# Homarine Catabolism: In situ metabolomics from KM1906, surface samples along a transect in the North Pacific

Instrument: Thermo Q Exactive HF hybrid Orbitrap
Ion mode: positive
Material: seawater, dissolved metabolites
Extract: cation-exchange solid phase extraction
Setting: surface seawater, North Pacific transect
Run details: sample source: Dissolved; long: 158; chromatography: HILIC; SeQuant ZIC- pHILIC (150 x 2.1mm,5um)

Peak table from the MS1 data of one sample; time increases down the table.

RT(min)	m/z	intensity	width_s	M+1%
19.24	479.862	2.6e4	42	-
19.24	390.964	2.6e4	31	-
19.24	294.972	1.9e4	25	-
19.24	246.923	1.7e4	16	-
19.24	504.861	1.5e4	20	-
19.29	77.039	3.3e4	15	-
19.30	313.996	2.2e4	107	-
19.30	300.928	1.8e4	24	-
19.30	179.010	1.6e4	59	-
19.32	143.011	1.6e4	42	-
19.40	373.947	1.9e4	30	-
19.43	105.034	2.0e4	79	-
19.46	340.883	1.5e4	15	-
19.48	226.904	2.0e4	23	-
19.49	69.045	3.2e4	21	-
19.49	172.116	1.7e4	74	-
19.49	308.886	1.7e4	56	-
19.49	404.859	1.6e4	22	-
19.49	159.149	1.6e4	36	-
19.51	97.040	6.1e4	22	-
19.51	85.051	5.3e4	11	-
19.51	96.056	4.6e4	29	-
19.51	137.057	4.0e4	5	-
19.51	97.051	2.8e4	12	-
19.51	86.097	2.6e4	7	-
19.51	107.061	2.3e4	13	-
19.51	70.041	2.3e4	15	-
19.51	144.081	1.8e4	18	-
19.51	213.077	1.6e4	20	-
19.52	120.056	4.5e4	19	-
19.52	159.022	2.5e4	18	-
19.52	239.932	2.0e4	44	-
19.52	480.857	1.9e4	41	-
19.52	129.066	1.7e4	12	-
19.52	209.154	1.6e4	44	-
19.52	135.067	1.5e4	15	-
19.54	214.903	1.7e4	50	-
19.55	123.055	3.0e4	15	-
19.55	169.002	2.1e4	69	-
19.55	165.991	1.9e4	28	-
19.55	130.065	1.8e4	100	-
19.55	165.091	1.5e4	22	-
19.57	181.014	2.3e4	49	-
19.57	191.128	2.2e4	62	-
19.57	136.062	2.0e4	92	-
19.57	198.950	1.7e4	20	-
19.57	173.081	1.7e4	21	-
19.58	94.066	7.0e4	453	-
19.58	181.997	2.6e4	48	-
19.58	212.212	2.1e4	296	-
19.58	420.332	1.9e4	38	-
19.58	314.886	1.6e4	22	-
19.60	122.060	2.2e4	30	-
19.60	136.076	1.9e4	32	-
19.60	340.268	1.8e4	78	-
19.60	178.123	1.8e4	57	-
19.60	185.154	1.7e4	5	-
19.60	316.188	1.6e4	20	-
19.60	107.967	1.6e4	8	-
19.60	72.045	1.5e4	72	-
19.60	197.154	1.5e4	7	-
19.62	148.112	1.8e4	56	-
19.62	151.097	1.8e4	81	-
19.63	149.060	5.8e4	221	-
19.63	128.082	1.7e4	41	-
19.63	210.028	1.5e4	28	-
19.63	353.906	1.5e4	29	-
19.65	158.118	1.5e4	20	-
19.66	141.983	3.7e4	70	-
19.66	153.077	2.1e4	30	-
19.66	73.077	1.9e4	187	-
19.66	84.045	1.6e4	28	-
19.68	240.142	1.7e4	60	-
19.69	214.984	6.0e4	59	-
19.69	232.912	3.7e4	61	-
19.69	202.964	3.6e4	56	-
19.69	108.045	1.7e4	26	-
19.69	421.873	1.5e4	10	-
19.69	195.088	1.5e4	81	-
19.69	137.096	1.4e4	7	-
19.71	193.002	7.7e4	62	-
19.71	261.143	1.8e4	39	-
19.71	423.869	1.6e4	7	-
19.73	188.948	5.1e4	73	-
19.73	180.982	3.8e4	64	-
19.74	200.968	6.9e4	70	-
19.74	207.018	6.2e4	69	-
19.74	166.966	2.5e4	42	-
19.74	166.064	2.1e4	66	-
19.74	440.906	1.6e4	11	-
19.74	412.889	1.6e4	6	-
19.74	473.897	1.5e4	9	-
19.76	210.930	4.7e4	58	-
19.76	222.950	4.1e4	60	-
19.76	209.013	2.7e4	65	-
19.76	158.986	2.6e4	68	-
19.76	333.056	1.9e4	78	-
19.76	213.160	1.7e4	31	-
19.76	109.076	1.6e4	40	-
19.76	102.055	1.5e4	16	-
19.77	173.081	1.7e4	19	-
19.77	100.025	1.5e4	17	-
19.79	130.958	1.7e4	27	-
19.82	227.459	1.6e4	4	-
19.83	60.058	1.6e4	37	-
19.85	230.916	8.5e4	73	-
19.85	164.971	6.0e4	69	-
19.85	216.979	2.8e4	43	-
19.85	306.952	2.0e4	61	-
19.85	123.081	2.0e4	20	-
19.85	179.010	1.6e4	31	-
19.87	141.051	5.7e4	202	-
19.87	115.964	2.9e4	41	-
19.87	172.116	2.0e4	17	-
19.87	185.154	1.9e4	25	-
19.87	142.086	1.6e4	10	-
19.87	213.077	1.6e4	5	-
19.87	289.248	1.5e4	10	-
19.88	227.463	1.7e4	26	-
19.88	99.045	1.6e4	24	-
19.90	156.991	5.4e4	74	-
19.90	224.946	1.9e4	77	-
19.90	228.105	1.6e4	86	-
19.91	276.921	2.1e4	188	-
19.91	239.932	1.5e4	13	-
19.93	121.101	1.6e4	39	-
19.94	271.943	2.0e4	54	-
19.94	166.064	1.8e4	6	-
19.94	202.144	1.7e4	42	-
19.94	284.971	1.5e4	10	-
19.94	178.123	1.5e4	42	-
19.96	105.043	3.4e4	60	-
19.96	194.997	3.2e4	54	-
19.96	249.961	2.7e4	55	-
19.96	335.978	2.0e4	114	-
19.96	117.103	1.8e4	101	-
19.96	99.067	1.7e4	25	-
19.96	322.867	1.5e4	17	-
19.98	274.937	1.5e4	13	-
19.99	157.122	1.8e4	71	-
20.01	404.859	2.3e4	8	-
20.01	124.041	2.2e4	15	-
20.01	340.882	1.7e4	7	-
20.02	229.199	1.7e4	53	-
20.02	473.897	1.6e4	12	-
20.05	300.928	1.8e4	24	-
20.05	280.984	1.6e4	35	-
20.05	172.097	1.5e4	24	-
20.07	356.280	1.9e4	47	-
20.07	384.403	1.6e4	9	-
20.07	166.050	1.5e4	69	-
20.10	182.165	1.6e4	67	-
20.10	100.025	1.5e4	7	-
20.12	261.121	2.2e4	22	-
20.12	421.873	1.8e4	14	-
20.12	303.903	1.7e4	38	-
20.12	197.154	1.7e4	22	-
20.12	173.081	1.5e4	19	-
20.13	552.871	1.9e4	24	-
20.15	77.039	4.8e4	58	-
20.15	137.057	2.4e4	8	-
20.15	97.051	2.4e4	18	-
20.15	73.077	2.2e4	63	-
20.15	135.067	1.7e4	58	-
20.15	106.066	1.7e4	17	-
20.16	159.022	2.9e4	4	-
20.16	195.122	2.0e4	67	-
20.16	107.061	1.9e4	17	-
20.16	212.165	1.8e4	106	-
20.16	70.041	1.6e4	23	-
20.16	150.091	1.5e4	8	-
20.18	72.045	1.5e4	23	-
20.21	166.064	2.0e4	43	-
20.21	227.461	1.9e4	23	-
20.23	124.041	2.4e4	14	-
20.23	110.060	1.9e4	75	-
20.23	279.914	1.7e4	9	-
20.23	473.897	1.5e4	12	-
20.23	183.975	1.5e4	32	-
20.24	113.046	1.9e4	13	-
20.24	151.097	1.7e4	10	-
20.24	320.884	1.7e4	7	-
20.24	108.045	1.5e4	18	-
20.27	101.079	1.7e4	54	-
20.27	240.142	1.7e4	38	-
20.29	246.099	2.5e4	40	-
20.29	230.175	1.8e4	219	-
20.29	130.958	1.5e4	18	-
20.30	398.913	1.6e4	5	-
20.30	109.076	1.6e4	27	-
20.32	211.062	1.5e4	20	-
20.35	325.897	1.8e4	35	-
20.35	421.873	1.7e4	13	-
20.35	230.140	1.7e4	60	-
20.35	60.058	1.6e4	26	-
20.35	150.091	1.6e4	19	-
20.37	113.060	2.5e4	20	-
20.38	482.837	2.4e4	119	-
20.38	127.112	1.9e4	125	-
20.38	232.114	1.6e4	41	-
